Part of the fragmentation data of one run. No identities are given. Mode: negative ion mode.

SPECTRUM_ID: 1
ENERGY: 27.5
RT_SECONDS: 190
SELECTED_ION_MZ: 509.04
224.94	18
226.00	3
226.99	17
241.93	100
243.01	22
243.97	92
245.04	7
262.93	3
491.12	2

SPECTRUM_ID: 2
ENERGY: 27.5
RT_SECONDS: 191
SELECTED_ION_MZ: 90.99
59.03	6
70.95	9
88.94	5
90.99	100

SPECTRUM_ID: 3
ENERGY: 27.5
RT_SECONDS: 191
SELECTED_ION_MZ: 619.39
193.10	2
208.11	15
211.01	17
226.14	16
226.97	3
264.20	9
307.64	2
308.38	2
310.33	5
311.09	2
365.43	3
375.48	4
376.65	2
388.17	3
409.26	9
504.30	13
505.00	4
544.25	3
575.38	100
576.48	35
599.90	6
601.15	18
602.21	6

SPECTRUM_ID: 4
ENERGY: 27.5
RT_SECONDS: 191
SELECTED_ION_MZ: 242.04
223.08	2
224.93	100
225.92	11

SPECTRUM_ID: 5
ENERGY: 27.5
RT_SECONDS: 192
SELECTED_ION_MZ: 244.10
198.96	4
200.03	3
201.06	2
202.24	3
225.31	13
226.14	15
226.83	100
228.04	11

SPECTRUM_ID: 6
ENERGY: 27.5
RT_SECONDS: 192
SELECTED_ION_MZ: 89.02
87.96	7
88.99	100

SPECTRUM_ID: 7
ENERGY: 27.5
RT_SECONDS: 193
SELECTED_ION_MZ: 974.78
787.98	3
790.59	2
862.37	4
864.10	2
905.65	2
915.62	3
916.60	4
929.87	3
930.84	26
931.53	5
937.76	17
938.85	5
943.69	24
944.66	9
951.92	19
952.76	100
953.61	32
954.35	2
955.53	7
956.32	7
957.13	6
959.52	20
960.46	2
965.41	4

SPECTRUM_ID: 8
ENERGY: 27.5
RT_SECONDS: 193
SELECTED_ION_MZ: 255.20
114.01	4
139.75	6
151.23	3
153.03	3
167.16	4
174.13	2
175.90	2
178.89	2
183.05	3
183.86	2
193.12	15
193.77	4
196.15	3
197.13	13
210.14	26
211.04	38
212.03	10
221.62	8
224.06	3
225.06	4
226.13	7
226.94	11
228.28	9
236.06	36
236.97	100
238.14	19
238.91	2
239.84	19
240.75	3
241.94	12
245.32	8
255.18	33

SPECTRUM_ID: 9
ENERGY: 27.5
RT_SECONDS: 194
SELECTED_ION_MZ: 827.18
715.61	100
716.50	16
795.84	2
808.86	3

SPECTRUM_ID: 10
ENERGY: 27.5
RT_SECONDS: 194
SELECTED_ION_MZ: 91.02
58.93	6
70.96	6
88.93	2
90.98	100

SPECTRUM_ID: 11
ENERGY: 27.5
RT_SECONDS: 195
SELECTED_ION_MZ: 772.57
630.43	2
640.38	2
652.37	3
661.48	100
662.35	4
751.30	2
754.37	4

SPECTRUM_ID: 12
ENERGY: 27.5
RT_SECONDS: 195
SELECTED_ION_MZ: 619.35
207.99	13
211.10	12
226.04	27
264.31	2
310.28	7
312.29	3
340.53	2
365.24	8
398.20	5
409.13	15
410.24	4
436.56	3
445.46	4
453.29	3
475.16	2
498.31	2
500.72	3
504.34	8
528.54	4
548.46	4
557.22	2
574.21	4
575.36	100
576.50	37
600.19	5
601.13	13
601.74	3
602.38	7
605.31	3
619.43	3

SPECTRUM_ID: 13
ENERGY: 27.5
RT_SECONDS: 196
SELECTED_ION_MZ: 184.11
56.73	14
68.91	5
70.89	3
85.09	2
88.97	52
93.16	4
97.04	13
99.02	3
101.05	10
122.91	3
124.93	7
138.95	100
140.11	22
141.13	21
143.02	3
151.94	4
152.87	14
154.12	6
155.03	4
156.27	6
163.15	2
164.02	6
165.00	78
167.11	7
169.06	7
184.01	7

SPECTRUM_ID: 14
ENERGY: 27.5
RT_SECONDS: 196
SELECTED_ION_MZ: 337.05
293.06	100
294.03	7

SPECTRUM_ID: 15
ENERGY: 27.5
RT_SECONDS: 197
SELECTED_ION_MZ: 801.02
690.08	100
690.97	9

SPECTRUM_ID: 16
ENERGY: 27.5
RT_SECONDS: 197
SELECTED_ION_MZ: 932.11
664.20	4
665.63	3
725.69	4
730.25	3
747.98	15
748.99	5
756.90	8
801.55	3
813.66	3
820.94	5
822.03	6
850.09	5
867.62	3
870.28	4
886.56	4
887.50	3
891.57	6
892.55	5
895.12	3
897.26	4
900.41	62
901.14	100
902.05	11
904.60	4
907.63	5
909.29	45
910.22	26
911.10	3
913.34	20
913.99	53
914.74	23
915.54	11
916.41	3
917.92	3
922.66	34
923.61	3

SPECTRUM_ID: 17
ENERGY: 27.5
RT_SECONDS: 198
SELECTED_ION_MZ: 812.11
679.06	21
679.97	5
701.06	100
701.98	17
766.90	2
789.34	2

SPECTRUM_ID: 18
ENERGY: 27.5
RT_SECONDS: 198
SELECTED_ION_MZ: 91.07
59.00	5
70.83	6
88.93	6
90.98	100

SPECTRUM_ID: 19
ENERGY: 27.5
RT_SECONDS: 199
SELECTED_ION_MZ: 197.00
124.98	100
126.05	2
153.16	11
154.04	7
165.03	21
178.93	4
180.81	14

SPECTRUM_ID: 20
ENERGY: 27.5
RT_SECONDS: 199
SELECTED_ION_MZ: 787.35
694.81	2
700.31	4
736.95	2
742.89	38
743.55	20
769.39	15
770.03	11
775.53	100

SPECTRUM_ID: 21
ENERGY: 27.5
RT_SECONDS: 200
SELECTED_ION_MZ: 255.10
74.06	7
87.02	2
129.00	2
130.91	7
180.16	11
181.21	2
210.03	3
211.04	100
212.19	17
213.10	2
222.92	3
237.07	22
240.03	2
255.38	15

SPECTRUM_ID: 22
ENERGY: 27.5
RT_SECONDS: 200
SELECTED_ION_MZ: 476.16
194.05	7
281.06	100
282.13	6

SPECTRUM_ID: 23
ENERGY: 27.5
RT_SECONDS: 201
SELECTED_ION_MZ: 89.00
88.10	6
88.94	100

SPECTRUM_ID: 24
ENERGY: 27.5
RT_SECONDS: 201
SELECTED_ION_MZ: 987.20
641.15	3
754.95	2
759.20	3
815.19	3
842.60	2
855.01	3
856.01	2
864.91	8
865.58	6
872.24	3
875.02	4
876.00	6
876.83	11
895.94	4
905.07	16
906.08	6
911.65	3
913.58	5
921.40	3
939.97	2
941.44	2
946.95	3
949.21	4
960.35	6
965.46	4
968.80	100
969.46	53
970.20	31
977.40	16
978.44	3

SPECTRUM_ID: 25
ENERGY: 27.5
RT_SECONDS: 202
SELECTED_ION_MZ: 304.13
98.98	4
184.01	3
260.03	100
261.15	2

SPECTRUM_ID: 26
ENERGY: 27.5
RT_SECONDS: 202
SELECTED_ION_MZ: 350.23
211.07	12
245.08	19
263.14	100
264.09	5
331.15	2
332.12	4

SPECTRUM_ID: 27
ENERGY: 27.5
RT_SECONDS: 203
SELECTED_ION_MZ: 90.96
58.96	5
70.93	9
88.94	3
91.05	100

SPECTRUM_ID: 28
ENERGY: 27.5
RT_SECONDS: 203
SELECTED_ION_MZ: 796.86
685.45	2
697.75	2
703.41	2
704.61	3
709.52	2
710.31	2
742.49	4
746.45	6
747.22	7
752.28	97
752.99	37
753.63	2
758.33	2
765.02	3
766.09	2
778.50	13
779.25	29
780.20	3
784.51	100
785.22	81
786.05	7

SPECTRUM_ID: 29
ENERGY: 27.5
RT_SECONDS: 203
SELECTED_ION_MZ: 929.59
774.07	2
775.28	2
791.71	4
799.95	5
810.20	2
817.56	2
818.72	7
832.13	7
841.16	13
863.14	63
864.01	13
899.42	6
903.24	27
903.97	10
906.58	5
910.73	11
911.73	100
912.56	73
917.67	4
919.15	3
920.29	4

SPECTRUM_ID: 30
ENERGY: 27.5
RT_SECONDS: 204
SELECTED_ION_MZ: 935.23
502.16	2
539.20	100
540.47	26
541.42	3
557.33	8
593.29	3
619.22	55
620.22	16
637.18	100
638.24	36
740.48	4
759.53	2
821.57	7
822.44	8
824.39	2
833.05	3
849.50	4
857.68	9
858.43	5
862.49	6
863.51	2
868.52	2
872.45	3
873.31	4
874.31	3
890.01	2
890.85	7
894.03	4
905.26	5
913.03	8
915.08	6
916.10	13
917.21	48
918.17	18
925.98	51
926.64	4

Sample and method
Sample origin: Rattus norvegicus
Acquired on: Thermo Q Exactive Orbitrap
Study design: Study of cerebral metabolite pools in rat brain after acute cocaine injection and after withdrawal following repeated cocaine, compared with controls.
Sample: material: brain tissue; method: negative mode, reversed phase C18-PFP; chromatography: Reversed phase; ACE Excel 2 C18-PFP (100 x 2.1mm, 2um)
Dataset: Cocaine administration and withdrawal
